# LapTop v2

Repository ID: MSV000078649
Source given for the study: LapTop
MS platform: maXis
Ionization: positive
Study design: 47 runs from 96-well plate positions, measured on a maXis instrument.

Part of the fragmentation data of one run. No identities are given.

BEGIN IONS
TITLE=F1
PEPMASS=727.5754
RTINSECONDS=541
105.0959 41
282.0673 41
401.2333 61
473.2913 41
660.4669 40
662.0178 41
681.0685 42
685.4344 87
705.5090 44
705.8146 60
706.1521 53
723.5767 70
724.0178 56
724.5701 100
724.8329 69
725.1679 52
725.5128 86
725.5737 57
725.6246 48
725.8334 95
725.8920 48
726.0159 61
END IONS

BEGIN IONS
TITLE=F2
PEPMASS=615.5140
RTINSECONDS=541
104.9981 18
129.9900 15
155.9343 16
180.0696 15
198.1119 16
215.0192 17
216.1813 17
265.9626 25
301.1377 17
305.1651 16
307.1816 17
317.1716 100
317.2117 15
318.1753 27
319.1790 18
319.2482 15
338.1252 18
357.2123 18
363.2083 15
401.2497 15
487.3341 15
613.9683 16
END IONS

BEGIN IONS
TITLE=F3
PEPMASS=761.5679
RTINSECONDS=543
174.0554 10
226.9514 16
323.2925 10
337.0585 9
353.0575 14
365.1485 12
487.7471 9
647.4861 9
692.6438 11
722.4539 12
726.5009 13
727.5056 100
728.0112 98
728.3629 10
728.5116 51
729.0153 25
734.5300 11
757.5657 18
758.5178 11
758.5804 21
759.5452 63
760.0609 27
END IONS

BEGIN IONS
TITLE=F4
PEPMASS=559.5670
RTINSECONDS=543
74.0888 29
97.0625 27
158.9610 45
163.1832 23
174.9486 28
233.1147 100
234.1162 35
235.1248 35
277.2324 43
282.3080 23
296.1181 28
298.2744 28
298.3053 37
319.2257 36
353.8070 24
363.0796 33
385.1626 31
399.1614 25
447.1871 29
490.7380 29
543.3581 39
557.3953 57
END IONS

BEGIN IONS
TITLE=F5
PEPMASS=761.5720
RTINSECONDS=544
158.9634 5
216.9227 6
226.9495 6
265.9658 5
421.2381 6
430.9044 5
598.3414 5
726.5004 6
727.5092 100
728.0112 84
728.5129 42
729.0189 10
729.5140 6
742.2680 5
742.7557 5
757.5175 6
757.5804 11
757.6347 9
758.5712 16
758.9803 6
759.5468 6
759.5718 14
END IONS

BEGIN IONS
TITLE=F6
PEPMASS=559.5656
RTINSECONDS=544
150.9389 60
192.0381 35
201.0956 46
201.1154 49
216.9218 100
217.0825 38
219.0987 63
226.9420 34
233.1198 97
235.1414 70
238.9118 49
261.1431 63
270.2575 40
281.1398 43
291.1676 65
378.2241 56
416.9718 51
506.4115 40
511.4898 39
526.5436 52
544.6661 37
557.4504 73
END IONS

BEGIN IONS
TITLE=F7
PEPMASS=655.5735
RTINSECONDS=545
129.9856 67
137.0506 51
158.9634 48
226.9431 57
265.9596 69
304.9291 54
326.9534 48
333.2034 55
344.1451 50
345.2035 51
361.2375 52
404.2679 49
470.0711 62
530.8507 50
573.0578 48
619.4106 51
622.9840 52
628.7947 56
634.0864 48
651.6877 52
653.4507 98
653.5283 100
END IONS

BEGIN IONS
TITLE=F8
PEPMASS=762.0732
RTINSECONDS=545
59.9670 4
216.9196 4
226.9520 7
265.9605 6
352.9030 6
365.1350 7
419.2402 4
489.0254 5
501.3312 3
690.5043 4
727.5050 100
727.8088 4
728.0087 83
728.5094 21
729.0128 16
729.0654 5
729.5068 4
752.1548 4
758.3109 4
758.5529 7
759.5767 12
760.5529 7
END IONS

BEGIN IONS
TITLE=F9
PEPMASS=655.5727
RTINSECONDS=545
77.9654 59
90.9817 70
95.0492 74
149.0516 58
158.9634 63
177.0827 63
254.1875 59
269.0784 75
270.9900 61
301.0452 68
329.1942 57
345.2022 100
347.2208 67
351.9799 63
375.2016 62
544.3685 67
572.4147 59
580.4067 67
584.4427 57
651.9561 76
652.4206 57
653.5007 66
END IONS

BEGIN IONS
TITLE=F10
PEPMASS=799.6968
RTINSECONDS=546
226.9494 99
299.2021 33
329.1789 34
349.2358 37
362.9239 38
402.2260 33
496.2372 34
517.2728 43
545.3744 47
546.3636 61
689.9766 41
701.5159 40
710.4718 34
716.7134 35
727.5110 67
728.5084 100
730.5129 38
767.5412 39
796.6174 35
797.0486 43
797.3096 43
797.5795 98
END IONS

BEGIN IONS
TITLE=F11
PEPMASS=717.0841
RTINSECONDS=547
117.0906 41
173.1512 67
185.1360 43
214.1536 42
217.1232 24
226.9506 94
255.1604 24
272.6975 26
289.2441 40
312.2357 26
427.3068 32
433.2858 25
499.3595 26
505.3426 33
617.4352 33
645.5574 25
676.4609 27
677.4646 36
713.5430 78
714.5499 100
715.0308 31
715.5179 85
END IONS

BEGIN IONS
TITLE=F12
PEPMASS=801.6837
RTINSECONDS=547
89.9431 25
226.9523 55
251.0800 25
267.1566 30
279.2249 26
305.2372 25
378.7566 29
435.1775 27
487.3093 33
487.3634 25
489.2661 26
515.3271 43
516.3425 46
545.3562 32
547.3592 32
564.3822 26
603.3940 31
660.9623 26
661.4552 26
797.5837 43
799.6297 100
799.8589 27
END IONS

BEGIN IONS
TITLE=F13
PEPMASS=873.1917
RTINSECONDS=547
158.9623 26
164.0755 23
226.9497 100
265.9619 47
294.9356 31
362.9297 29
365.1299 30
430.9128 51
431.9107 34
469.9199 53
498.8992 27
537.9128 55
559.5217 35
607.3522 24
687.5325 27
727.5057 25
838.0294 24
838.6052 25
869.6353 39
869.7405 27
870.6480 44
871.6345 63
END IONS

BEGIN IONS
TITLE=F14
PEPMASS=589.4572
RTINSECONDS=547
121.0680 46
129.9920 47
183.0594 47
226.9576 51
261.1518 51
263.1576 52
305.1712 55
321.2031 60
331.2305 47
451.2612 74
491.3912 54
509.3898 62
521.4109 91
522.4323 49
539.2479 66
557.5107 48
558.3938 51
580.7311 47
586.3942 51
586.4799 95
587.4178 100
587.4819 93
END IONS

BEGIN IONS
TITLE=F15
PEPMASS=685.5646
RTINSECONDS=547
77.9231 33
158.9613 41
226.9510 89
317.2097 38
400.2852 34
401.2271 100
431.2752 45
431.9189 35
498.9241 32
538.9662 32
648.4152 38
666.2084 34
666.5825 45
666.7841 74
667.4609 38
681.2586 40
682.5162 37
683.4286 36
683.4675 70
683.5273 46
683.9478 38
685.5568 48
END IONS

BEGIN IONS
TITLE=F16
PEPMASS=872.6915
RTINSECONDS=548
226.9519 100
265.9600 33
294.9398 26
324.1031 26
362.9246 53
469.9169 36
559.5064 27
566.8751 25
599.4530 23
605.9067 31
685.4373 23
727.5425 26
751.9448 24
861.1664 23
868.7784 23
869.5237 23
869.6344 67
869.6660 67
870.4758 22
870.5720 33
870.6182 44
870.6603 72
END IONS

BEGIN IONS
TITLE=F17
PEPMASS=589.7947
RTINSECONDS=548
127.0723 37
217.2109 41
241.0053 45
252.8695 39
275.1854 34
303.1836 31
303.2251 32
307.1924 30
343.9738 31
387.1772 34
387.2594 32
390.0545 41
482.9391 38
489.7847 31
525.4374 30
547.3446 31
558.8820 34
563.8762 42
586.4763 56
587.4405 81
587.4850 46
587.5555 100
END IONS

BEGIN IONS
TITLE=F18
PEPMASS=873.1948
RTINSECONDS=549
158.9656 57
226.9532 100
265.9613 67
313.1888 27
362.9184 23
430.9145 41
469.9246 35
559.3609 24
559.5334 29
561.4573 29
605.9086 25
736.4352 26
804.5622 28
861.3604 28
868.6494 33
869.5856 28
869.6321 48
869.6448 39
870.5128 28
870.5782 34
871.3600 23
871.6347 71
END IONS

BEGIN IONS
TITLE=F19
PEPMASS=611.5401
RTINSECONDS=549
164.1239 72
197.0744 52
200.9540 61
204.0668 56
235.1576 52
255.2471 49
283.2747 52
329.2035 81
344.1625 59
453.0077 57
475.0842 56
499.3775 66
527.3956 51
574.3801 49
589.3940 66
589.7436 65
590.0640 95
593.3787 48
607.9310 62
608.5489 100
609.4790 97
609.7511 52
END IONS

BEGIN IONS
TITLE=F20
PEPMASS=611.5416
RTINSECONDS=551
78.9766 81
175.0274 72
200.1069 81
213.1049 65
265.9626 97
307.2599 81
327.2625 67
329.2112 83
330.2081 65
337.1251 78
353.2385 65
457.6509 64
497.3633 72
580.9101 88
588.5846 72
589.3946 77
589.7141 64
589.7913 83
590.0135 84
609.4091 75
609.5003 100
609.9640 67
END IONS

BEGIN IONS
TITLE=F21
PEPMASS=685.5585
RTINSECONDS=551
89.9452 6
226.9520 11
236.1839 6
304.9915 6
353.6984 6
362.9771 6
377.2350 9
399.2151 10
401.2278 100
402.2331 20
403.2415 7
431.2787 6
437.3053 6
531.1620 6
651.9259 7
667.1133 9
667.1493 6
667.7864 7
681.5424 6
682.5349 15
683.5546 8
685.5650 8
END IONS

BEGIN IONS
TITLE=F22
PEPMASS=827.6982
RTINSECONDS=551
158.9633 53
173.0546 28
175.9599 31
197.1335 28
203.0828 31
218.9149 28
225.9016 29
226.9521 34
252.9717 28
262.2044 31
330.9746 34
479.3163 28
545.3614 43
559.3957 51
625.4727 34
627.3491 30
686.7578 34
707.3589 28
727.5133 29
785.5342 31
825.5855 29
825.6373 100
END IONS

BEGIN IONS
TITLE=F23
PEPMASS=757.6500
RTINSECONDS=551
121.9276 12
129.9885 20
158.9643 19
226.9508 28
258.2236 12
265.9655 21
293.1314 13
329.9841 12
362.9341 18
445.2682 16
505.3145 13
632.4347 15
677.5132 12
725.1766 12
727.5068 100
728.0113 49
728.5049 25
753.5778 13
753.6190 18
755.5196 20
755.6040 33
756.0263 18
END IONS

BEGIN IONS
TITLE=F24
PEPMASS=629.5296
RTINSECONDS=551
75.9506 15
129.9900 10
151.9718 10
158.9669 10
191.0320 26
203.1508 9
217.0799 10
229.7555 12
271.0294 12
306.1977 10
317.1729 100
318.1782 30
345.2019 14
347.2142 15
362.9127 10
372.2686 13
430.9207 13
484.8307 11
495.3652 11
578.9658 12
607.4097 10
615.3092 10
END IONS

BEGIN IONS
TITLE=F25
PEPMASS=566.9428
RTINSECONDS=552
125.0967 11
158.9626 50
158.9910 10
174.0763 10
175.0379 9
197.0803 9
220.1435 12
223.1454 8
226.9520 100
228.9545 10
253.2279 10
265.9620 8
306.2082 9
362.9324 20
430.9124 8
563.4205 12
563.4688 10
564.3461 10
564.3907 10
564.9367 13
565.3124 8
565.4291 20
END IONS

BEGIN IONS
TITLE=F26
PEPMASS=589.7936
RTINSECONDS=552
181.0880 68
201.0873 82
216.9220 73
217.0743 67
217.9454 82
249.1093 100
304.1971 64
317.2041 86
331.2030 68
333.2908 68
346.9547 65
365.1328 76
458.8989 68
477.3686 79
522.4189 64
545.4233 77
586.4057 95
586.5293 65
587.5504 80
587.8235 73
587.9199 65
END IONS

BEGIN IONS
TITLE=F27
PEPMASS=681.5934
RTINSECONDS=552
139.0789 8
259.1707 8
263.2523 7
295.1576 8
297.2796 7
299.1717 7
345.1680 8
365.1389 12
366.1450 8
383.1479 9
387.3593 7
401.2285 100
401.2822 10
402.2249 28
433.8033 7
543.8268 7
581.2657 7
617.5565 7
656.4790 7
678.4940 12
679.5323 17
679.5485 10
END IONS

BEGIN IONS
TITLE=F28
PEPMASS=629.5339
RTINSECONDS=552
161.0590 11
167.1085 13
175.1145 11
191.0340 12
195.1064 11
200.1522 12
226.9555 11
252.8740 12
256.2371 11
286.9041 11
303.3723 15
317.1704 100
318.1740 25
345.2058 11
376.2508 12
559.3743 12
560.4514 15
574.5682 12
586.5176 12
626.5002 14
626.9167 12
627.4845 27
END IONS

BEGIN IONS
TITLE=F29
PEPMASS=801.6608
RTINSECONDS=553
131.0398 43
160.9934 47
197.9752 37
217.1447 41
226.9530 78
226.9912 37
294.9322 36
347.8443 44
362.9333 51
401.9277 42
414.2560 37
430.9117 56
519.4271 35
596.0336 35
718.9920 46
768.5424 36
769.0378 46
797.5279 55
797.5767 54
797.6118 37
798.5245 54
799.5925 100
END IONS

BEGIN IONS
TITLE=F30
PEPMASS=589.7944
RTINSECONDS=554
129.9897 47
158.9605 43
222.8568 57
249.9250 49
251.1295 42
261.1394 42
305.1643 42
309.0953 43
327.3300 46
338.1207 47
352.3375 45
389.1955 43
479.8159 47
513.5274 45
521.4214 83
528.3732 45
570.0656 50
581.6517 49
587.3981 71
587.4742 100
587.5502 55
587.9031 46
END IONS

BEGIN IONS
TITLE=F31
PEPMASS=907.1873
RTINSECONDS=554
140.1168 15
226.9517 100
245.0667 15
266.9682 15
315.1449 15
362.9310 40
364.9413 17
430.9099 69
469.9269 22
498.9047 29
566.8804 27
634.8725 23
702.8779 28
872.6079 82
873.1207 41
873.6141 44
874.1240 30
902.6909 33
903.6827 30
904.5878 24
904.6564 34
905.6556 20
END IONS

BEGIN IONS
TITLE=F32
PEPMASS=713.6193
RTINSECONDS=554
129.9852 46
201.0358 43
216.1808 42
226.9515 98
242.9234 38
265.9634 45
277.1371 50
315.1202 47
333.1951 39
345.1938 55
400.2112 41
406.7203 39
417.2247 42
645.4465 51
709.5377 48
710.4881 42
711.0269 42
711.5189 90
711.5568 100
711.7105 42
711.7981 43
712.0294 45
END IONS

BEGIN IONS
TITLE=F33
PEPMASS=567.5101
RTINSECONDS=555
90.9777 22
141.0623 20
146.0945 18
158.9645 53
159.9707 23
191.0659 18
201.2585 19
215.0624 20
226.9520 100
226.9932 21
227.9650 19
231.0710 27
231.0921 28
267.1632 28
283.1429 20
310.3166 20
311.3053 18
314.2312 19
458.0922 23
499.3640 24
565.3607 20
565.4534 25
END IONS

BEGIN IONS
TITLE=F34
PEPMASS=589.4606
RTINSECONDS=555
155.0338 20
178.0548 22
221.1354 24
226.9508 36
247.9953 20
261.0554 20
261.1407 40
279.1618 19
295.3033 19
317.2169 19
337.2144 25
452.3095 26
529.4250 21
554.5848 20
577.8978 20
583.1187 21
583.3362 20
586.3274 20
586.4008 37
586.8976 20
587.4566 100
587.9034 44
END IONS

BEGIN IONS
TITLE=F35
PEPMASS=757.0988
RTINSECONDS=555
64.9190 15
148.0164 15
158.9630 14
216.9270 15
226.9557 30
411.3574 14
430.9690 18
498.9064 15
691.5116 22
715.4347 19
719.2374 21
719.4668 15
727.5038 45
727.9954 24
753.0587 14
753.5073 22
753.5977 18
754.0364 18
754.1668 15
754.5812 27
754.9617 17
755.5189 100
END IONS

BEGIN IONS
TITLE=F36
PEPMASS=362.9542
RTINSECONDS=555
81.0289 19
90.9777 22
153.0519 24
158.9646 100
159.9700 44
209.1257 27
211.1522 18
226.9496 59
243.0939 21
249.1585 20
252.1683 24
288.1809 16
303.1840 20
305.2060 26
306.2073 21
307.1476 20
323.7349 16
325.8529 19
332.3680 23
361.2008 17
361.2305 35
361.2601 20
END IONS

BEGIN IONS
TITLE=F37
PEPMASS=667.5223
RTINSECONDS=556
129.9919 29
158.9597 41
197.9714 27
226.9509 100
283.2652 80
284.2583 31
294.9492 35
311.2968 36
385.2160 27
411.3694 27
566.8813 31
589.7463 29
590.0844 27
600.4669 30
646.1337 31
651.8480 26
663.8848 27
664.4577 54
664.5034 73
665.5471 64
665.9359 34
665.9768 49
END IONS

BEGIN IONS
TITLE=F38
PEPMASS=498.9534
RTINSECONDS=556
92.8613 12
92.8881 12
141.0056 11
144.0992 14
158.9638 60
163.9380 11
182.9626 14
216.9270 12
224.9247 11
226.9523 100
228.9539 12
251.1273 13
257.2046 11
265.1324 11
294.9294 11
320.8611 13
330.7784 12
362.9333 18
365.1387 12
380.1822 12
389.1327 11
393.2940 13
END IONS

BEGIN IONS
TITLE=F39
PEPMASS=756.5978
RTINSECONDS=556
158.9665 43
226.9500 70
265.9634 43
273.2008 33
365.1417 45
366.1500 34
395.7595 31
513.3528 33
544.3685 31
599.4697 34
625.4796 48
667.0463 33
688.4521 31
725.5565 33
728.0117 43
728.5216 35
752.5696 34
753.5577 100
754.5079 46
754.5524 90
754.5967 54
755.0237 52
END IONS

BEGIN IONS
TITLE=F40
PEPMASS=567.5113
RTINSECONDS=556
90.9798 14
158.9668 87
226.9546 100
226.9877 20
227.9505 14
267.1543 19
271.1504 14
294.0034 16
298.3428 16
305.2206 16
310.9341 16
325.1074 15
328.9877 15
364.4218 15
370.2109 14
384.0391 14
422.2422 18
428.9702 18
459.2601 14
499.3692 15
499.3984 18
564.3930 17
END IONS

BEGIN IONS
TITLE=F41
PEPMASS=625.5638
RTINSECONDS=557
148.9375 45
195.1255 41
209.2211 39
226.9554 66
239.1361 67
265.2657 48
281.1461 40
311.2042 54
311.2932 50
317.1705 88
345.2264 47
411.3663 56
580.3923 45
585.4190 40
591.4583 43
622.4590 66
622.5115 52
622.6099 47
622.9166 40
623.4346 100
623.4980 91
623.9416 65
END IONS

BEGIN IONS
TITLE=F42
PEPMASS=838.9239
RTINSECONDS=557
123.0456 14
158.9646 29
162.8732 14
226.9521 100
260.0898 16
265.9712 35
267.1670 17
304.9691 13
362.9323 67
389.2238 13
430.9182 75
431.9187 13
498.9047 18
566.8909 20
634.8814 19
662.5818 22
778.6490 15
784.1188 14
825.3005 13
825.5461 16
835.6212 19
836.6078 20
END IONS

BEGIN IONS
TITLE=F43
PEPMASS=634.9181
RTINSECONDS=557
152.1704 12
158.9644 33
226.9512 100
227.9583 16
265.9586 12
311.2974 12
323.2599 10
328.2454 10
362.9297 18
375.2671 12
389.2081 11
399.8685 11
422.3322 13
430.9181 19
589.3740 10
590.1050 11
631.4460 15
631.4843 14
631.5529 11
632.1544 17
632.4880 12
632.5267 21
END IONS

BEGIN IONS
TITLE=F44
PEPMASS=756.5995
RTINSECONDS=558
158.9656 50
196.0013 47
226.9517 97
227.9577 46
265.9575 63
407.9931 50
477.0285 48
566.8707 54
601.4135 59
609.4083 46
712.3969 47
727.0672 49
731.1480 62
740.1497 49
752.5001 58
753.0363 72
753.5347 100
753.5836 67
753.6572 73
754.0717 55
754.5376 63
754.5975 58
END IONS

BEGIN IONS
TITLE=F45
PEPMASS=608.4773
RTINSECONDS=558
129.9884 81
130.9962 45
158.9663 44
197.9807 50
246.0985 42
269.0814 43
271.0519 43
307.0399 52
311.3127 53
311.9350 42
365.1367 42
418.2632 56
502.1370 55
530.3412 44
589.4126 100
589.7403 93
590.0610 43
590.7665 47
604.9022 47
605.0227 57
605.4577 86
606.4556 51
END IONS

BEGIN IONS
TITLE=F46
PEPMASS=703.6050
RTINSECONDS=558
129.9908 10
158.9687 16
193.0448 9
226.9521 100
227.9563 9
294.9406 14
301.0173 9
362.9283 28
365.1338 53
430.9130 30
515.8695 9
559.4243 10
633.4980 10
634.5510 9
678.4598 9
690.5298 9
699.5178 9
699.5358 10
700.4599 11
700.5128 11
701.5024 14
701.5508 31
END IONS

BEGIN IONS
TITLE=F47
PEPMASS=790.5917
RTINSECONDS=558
130.0012 18
158.9604 27
221.9704 20
226.9535 77
283.2772 19
430.9103 33
619.1619 18
696.5049 21
721.5889 19
728.9666 23
742.7813 19
743.1770 20
755.5392 32
756.5247 100
756.6984 18
757.0327 94
757.5346 46
758.0367 21
764.1710 18
787.5675 27
787.6182 33
790.5917 25
END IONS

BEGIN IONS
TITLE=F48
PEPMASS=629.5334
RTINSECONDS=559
149.0224 8
218.9060 9
219.0296 11
247.0386 8
264.1108 9
287.1698 9
291.9374 9
317.1715 100
317.2296 9
318.1766 23
319.1886 14
345.2042 8
474.0628 8
474.3166 17
501.2422 8
559.4247 9
565.3903 11
565.4896 10
593.3992 8
625.9251 9
626.5159 20
627.5016 18
END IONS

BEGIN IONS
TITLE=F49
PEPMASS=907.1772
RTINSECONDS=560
129.9900 32
226.9513 82
226.9908 24
265.9668 36
317.2495 20
324.2189 22
362.9255 58
369.9202 22
402.9460 21
430.9121 71
498.8974 45
566.8866 62
634.8705 24
865.9064 22
872.6135 91
873.1083 100
873.6041 24
874.1157 33
875.1379 24
903.6671 26
904.6555 42
905.6505 29
END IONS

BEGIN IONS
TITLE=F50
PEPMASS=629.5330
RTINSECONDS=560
105.0632 9
125.0965 11
128.0631 10
133.1033 9
139.0712 9
226.9492 15
234.2743 9
317.1704 100
318.1749 20
319.1815 16
345.2065 23
347.2218 17
558.4886 12
568.9416 11
573.6851 11
582.3768 11
625.4967 10
626.4022 10
626.4964 13
627.4129 9
627.4669 14
627.7666 11
END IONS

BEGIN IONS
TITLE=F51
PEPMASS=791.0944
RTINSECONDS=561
158.9645 9
197.9745 8
226.9546 17
265.9670 20
430.9203 7
500.4006 6
537.8937 7
642.9287 7
755.4080 9
755.5610 7
756.5276 100
757.0284 72
757.5328 49
758.0332 9
758.5329 11
787.5854 16
788.0688 10
788.5077 7
788.5727 17
788.6316 10
789.5391 20
789.5805 17
END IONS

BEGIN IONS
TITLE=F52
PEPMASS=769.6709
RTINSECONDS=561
128.9264 16
129.9891 19
158.9615 30
171.0511 14
226.9496 100
229.1136 14
262.2535 64
263.2639 29
265.9552 17
304.9945 15
335.1840 14
345.2261 17
359.2168 15
362.9259 19
485.2886 20
487.3083 24
631.9388 15
676.8085 18
766.0647 24
766.1693 15
767.0222 15
767.5872 22
END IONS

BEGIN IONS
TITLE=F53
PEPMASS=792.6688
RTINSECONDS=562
129.9928 9
226.9497 15
231.1068 8
265.9604 10
324.1781 8
369.8345 9
376.3255 9
385.2219 8
482.3113 9
492.2961 9
511.3237 10
512.5130 9
560.3729 8
724.9698 9
756.3185 10
756.5248 99
757.0260 100
757.5322 45
758.0334 15
758.5302 10
789.5776 10
790.5642 17
END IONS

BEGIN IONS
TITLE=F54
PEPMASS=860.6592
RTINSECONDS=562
151.9736 9
200.9564 10
213.1242 9
226.9530 21
265.9652 9
383.1729 10
409.2218 9
547.3693 9
639.9653 9
748.5021 14
756.5430 9
792.5909 100
793.5984 51
793.7250 10
794.5798 10
815.6141 9
822.6485 9
857.5538 10
857.6750 27
858.6680 20
858.8259 11
860.6539 33
END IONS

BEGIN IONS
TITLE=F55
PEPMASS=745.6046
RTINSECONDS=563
101.0967 23
173.1595 56
226.9513 56
243.1679 22
265.9657 24
272.1883 23
289.2413 23
337.1057 59
359.7699 24
388.7633 24
474.9401 21
604.4193 21
719.8068 23
730.9681 22
741.5229 27
741.5927 22
742.5695 25
742.6071 24
743.0112 35
743.5496 100
743.6430 27
744.0467 68
END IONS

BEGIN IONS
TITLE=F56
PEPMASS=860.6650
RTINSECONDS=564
129.9905 14
223.0882 13
226.9501 31
265.9584 15
319.1888 11
430.9129 10
449.2874 11
545.2892 14
603.4119 13
632.8674 10
756.5248 12
757.5457 11
792.5954 100
793.5959 49
793.6937 14
794.5953 17
795.5967 15
841.9073 11
857.6631 50
858.5826 13
858.6626 23
858.7582 12
END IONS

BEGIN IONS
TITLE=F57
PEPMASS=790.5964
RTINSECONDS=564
226.9506 15
363.2270 6
365.1414 6
605.9153 5
672.5426 5
699.0320 5
724.9995 6
746.5098 5
755.9180 10
756.5285 95
757.0317 100
757.5317 59
757.6713 7
757.7646 6
758.0273 19
763.8489 5
772.2974 5
772.7617 5
779.7592 6
787.1261 5
787.5839 12
788.5848 9
END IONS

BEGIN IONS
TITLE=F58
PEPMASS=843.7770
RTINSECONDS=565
129.9865 11
158.9676 14
226.9536 39
265.9673 13
280.2665 14
320.8083 10
323.8358 11
337.1238 12
352.9095 11
369.1862 10
424.2468 10
433.3447 100
434.3425 37
435.3411 11
529.3071 12
561.3264 14
719.4630 11
775.5809 12
810.0726 10
839.6974 15
841.0679 15
841.6371 17
END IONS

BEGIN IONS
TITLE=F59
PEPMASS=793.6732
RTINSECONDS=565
158.9627 7
220.8668 7
226.9534 15
265.9651 9
273.2731 6
407.2667 7
485.2904 7
485.3691 6
510.2801 7
511.6780 6
513.3598 7
574.3955 6
719.9431 6
756.5308 67
757.0329 100
757.5364 42
758.0370 23
758.5322 13
762.5359 9
789.5776 8
790.9659 7
791.6047 9
END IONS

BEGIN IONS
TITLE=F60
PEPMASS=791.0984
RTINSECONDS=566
158.9691 5
226.9530 10
265.9613 8
362.9226 5
401.9336 5
430.9110 10
449.2961 4
483.3037 4
515.8927 5
721.5610 4
756.5283 100
757.0305 74
757.1472 5
757.3240 5
757.5330 44
757.7609 5
758.0350 13
758.5317 5
765.8071 4
787.5913 7
788.5878 9
789.5597 13
END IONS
